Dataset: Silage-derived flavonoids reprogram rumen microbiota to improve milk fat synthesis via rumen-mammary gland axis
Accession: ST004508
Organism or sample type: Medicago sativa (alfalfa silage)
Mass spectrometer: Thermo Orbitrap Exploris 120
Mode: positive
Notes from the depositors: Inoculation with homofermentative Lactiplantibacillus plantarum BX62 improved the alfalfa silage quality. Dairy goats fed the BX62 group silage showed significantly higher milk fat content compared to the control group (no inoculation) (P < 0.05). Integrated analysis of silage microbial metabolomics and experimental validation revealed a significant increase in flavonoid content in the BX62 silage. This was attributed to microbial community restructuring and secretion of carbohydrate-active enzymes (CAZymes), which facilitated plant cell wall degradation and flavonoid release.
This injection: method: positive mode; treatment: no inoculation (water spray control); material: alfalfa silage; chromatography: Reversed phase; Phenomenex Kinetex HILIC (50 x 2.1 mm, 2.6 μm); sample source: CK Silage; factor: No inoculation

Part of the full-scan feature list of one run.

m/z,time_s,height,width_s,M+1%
629.2370,283,4.0e6,3,39
372.3105,283,2.5e6,4,-
349.2370,283,1.7e6,4,-
606.2476,283,1.5e6,3,-
608.2076,283,1.5e6,3,-
287.2215,284,5.0e6,2,17
344.2781,284,3.6e6,3,29
639.2814,284,2.9e6,3,38
309.2040,284,2.7e6,3,-
354.2632,284,2.4e6,3,-
299.2215,284,1.6e6,2,-
449.2873,284,1.3e6,3,-
301.2371,284,1.3e6,3,-
595.2552,284,7.6e6,3,36
639.3179,284,2.9e6,3,43
394.3069,284,2.5e6,3,-
251.2367,284,1.3e6,3,-
375.2680,285,9.2e6,3,30
610.2693,285,5.1e6,6,17
397.2736,285,1.4e6,7,-
393.2785,285,8.5e6,3,30
344.2558,285,5.9e6,2,21
735.5233,285,3.6e6,3,47
432.3098,285,3.4e6,6,26
643.5404,285,1.5e6,1,-
730.5684,285,6.8e6,3,44
713.5410,285,4.3e6,3,44
408.3103,285,3.5e6,6,-
333.2401,285,2.7e6,5,-
437.2663,285,2.6e6,3,28
311.2580,285,2.1e6,3,-
607.2039,285,1.8e6,3,-
341.2838,285,1.6e6,3,-
349.2524,286,2.3e6,3,27
828.4375,286,1.6e6,8,48
459.3829,286,1.3e6,3,-
460.3427,286,1.3e6,3,-
336.2530,286,1.0e7,6,-
653.2963,286,4.7e6,3,42
341.2683,286,3.5e6,3,19
832.6351,286,3.3e6,3,51
88.0755,286,2.1e6,23,-
396.3101,286,1.8e6,2,40
417.2989,286,1.5e6,8,-
201.1637,286,1.4e6,3,-
420.2742,287,5.3e6,3,30
348.2892,287,3.4e6,1,-
103.0864,287,2.7e6,1,-
88.1118,287,2.3e6,41,-
815.6080,287,1.7e6,3,49
837.5910,287,1.6e6,3,42
259.2053,287,7.8e6,3,20
359.1980,287,5.6e6,3,21
368.3161,287,5.5e6,3,-
663.4595,287,5.4e6,3,33
257.1897,287,5.0e6,3,18
551.2652,287,4.1e6,3,33
627.4990,287,3.6e6,2,54
241.1947,287,2.7e6,3,19
249.1846,287,2.6e6,3,28
436.3056,287,2.4e6,6,-
361.2138,287,2.2e6,3,-
235.1689,287,2.1e6,4,-
372.2740,287,2.0e6,3,23
833.3915,287,1.9e6,7,49
255.1951,287,1.8e6,3,-
287.2364,287,1.5e6,4,-
203.1429,287,1.4e6,3,-
934.7023,287,1.4e6,3,42
172.1330,287,6.6e6,5,-
330.3001,287,6.0e6,3,26
625.2654,287,2.8e6,5,-
380.3150,287,2.1e6,3,29
367.2629,287,2.0e6,3,-
452.3371,287,1.8e6,4,-
209.1534,287,1.8e6,4,-
459.3462,287,1.7e6,5,-
510.3774,287,1.3e6,5,-
278.2476,288,7.0e6,3,21
398.3261,288,3.4e6,4,28
310.2734,288,2.4e6,3,-
337.2564,288,2.3e6,5,-
263.2005,288,2.3e6,3,-
334.3100,288,2.3e6,3,22
318.2427,288,1.8e6,5,-
431.3520,288,1.7e6,9,-
454.3534,288,1.6e6,5,-
435.3094,288,1.6e6,7,-
81.0697,288,1.3e6,10,-
441.3370,288,4.3e6,3,27
619.3638,288,2.3e6,11,-
391.2830,288,1.8e6,4,-
369.2996,288,1.3e6,4,-
444.3110,288,3.6e6,4,39
327.2893,288,2.4e6,6,-
426.3003,288,1.5e6,8,-
597.4868,288,1.4e6,3,45
788.6091,289,6.2e6,3,44
291.2317,289,5.0e6,4,22
771.5825,289,4.0e6,4,51
793.5642,289,3.4e6,3,51
409.2942,289,2.9e6,3,21
439.3574,289,2.7e6,3,33
85.0758,289,7.7e6,2,-
379.2841,289,7.4e6,3,22
576.4989,289,7.3e6,8,35
354.2999,289,3.7e6,5,24
599.4458,289,3.0e6,8,49
890.6768,289,2.5e6,4,47
352.2841,289,2.4e6,3,-
627.4233,289,2.0e6,8,-
485.3621,289,1.5e6,4,-
468.3885,289,1.3e6,4,-
895.6326,289,1.3e6,3,54
419.2777,289,1.2e6,4,-
437.3277,290,1.6e6,3,50
569.4210,290,1.4e6,16,-
873.6509,290,1.3e6,3,56
578.2760,290,1.3e6,2,-
410.3263,290,3.8e6,3,-
488.3624,290,1.5e6,3,57
188.1279,290,1.5e6,3,-
1029.5257,290,6.0e6,13,58
651.2816,290,4.3e6,2,43
411.3264,290,3.7e6,5,-
585.4281,290,2.4e6,11,41
434.3239,290,1.6e6,3,34
338.3418,290,1.4e6,20,-
496.3403,290,1.4e6,4,-
529.3509,290,1.4e6,5,-
361.2736,290,1.3e6,8,-
412.3424,291,9.9e6,3,29
394.3313,291,5.3e6,4,27
281.2473,291,3.4e6,3,19
393.2787,291,3.0e6,2,29
398.3052,291,3.0e6,3,37
253.2524,291,2.1e6,3,-
556.4210,291,2.1e6,6,40
442.2955,291,1.7e6,5,-
509.4357,291,1.5e6,7,48
442.3162,291,1.4e6,3,46
323.2218,291,1.4e6,4,-
470.3483,291,1.3e6,4,-
449.3255,292,2.3e6,3,32
433.3311,292,6.1e6,3,15
846.6507,292,4.9e6,3,54
851.6062,292,2.3e6,3,50
363.3103,292,1.8e6,3,-
728.5218,292,1.8e6,9,46
732.5520,292,1.8e6,12,39
385.2925,292,1.7e6,3,-
380.3367,292,1.6e6,3,-
632.4430,292,1.4e6,4,43
592.2913,292,1.3e6,3,-
333.2399,292,6.4e6,3,18
667.3122,292,6.2e6,3,43
1097.4914,292,5.6e6,3,77
243.2104,292,3.9e6,3,17
265.2523,292,3.7e6,3,23
829.6243,292,3.6e6,3,48
370.3319,292,2.9e6,3,22
381.2997,292,2.7e6,3,-
456.3688,292,2.2e6,5,-
356.3154,292,2.0e6,3,-
709.4775,292,1.9e6,8,58
474.8627,292,1.6e6,3,40
490.3553,292,1.4e6,4,-
570.4599,292,1.3e6,5,-
251.2003,292,1.3e6,3,-
400.3056,293,4.3e6,3,29
383.2601,293,4.1e6,4,-
466.3501,293,2.5e6,3,63
704.5219,293,2.3e6,7,40
948.7190,293,2.1e6,3,47
517.3847,293,2.0e6,3,71
442.3530,293,1.4e6,4,-
581.3125,293,2.5e6,4,46
363.2892,293,2.3e6,7,-
438.3210,293,2.1e6,6,-
730.5367,293,2.0e6,12,43
415.2822,293,1.5e6,4,-
426.3580,293,1.4e6,4,-
424.3423,293,1.3e6,3,-
335.2577,293,8.0e6,3,22
254.2476,293,7.9e6,3,15
342.2997,293,6.6e6,3,22
537.2494,293,6.3e6,3,38
313.2736,293,3.9e6,3,21
575.5035,293,3.3e6,15,-
403.2821,293,2.3e6,3,28
341.2679,293,1.9e6,5,-
357.2396,293,1.5e6,3,-
525.8972,293,1.4e6,4,53
367.2628,294,3.8e6,3,28
600.4170,294,2.6e6,8,-
179.1428,294,2.2e6,3,-
397.2948,294,2.2e6,3,-
615.4402,294,4.0e6,11,44
363.2508,294,2.3e6,4,-
383.3155,294,1.7e6,3,-
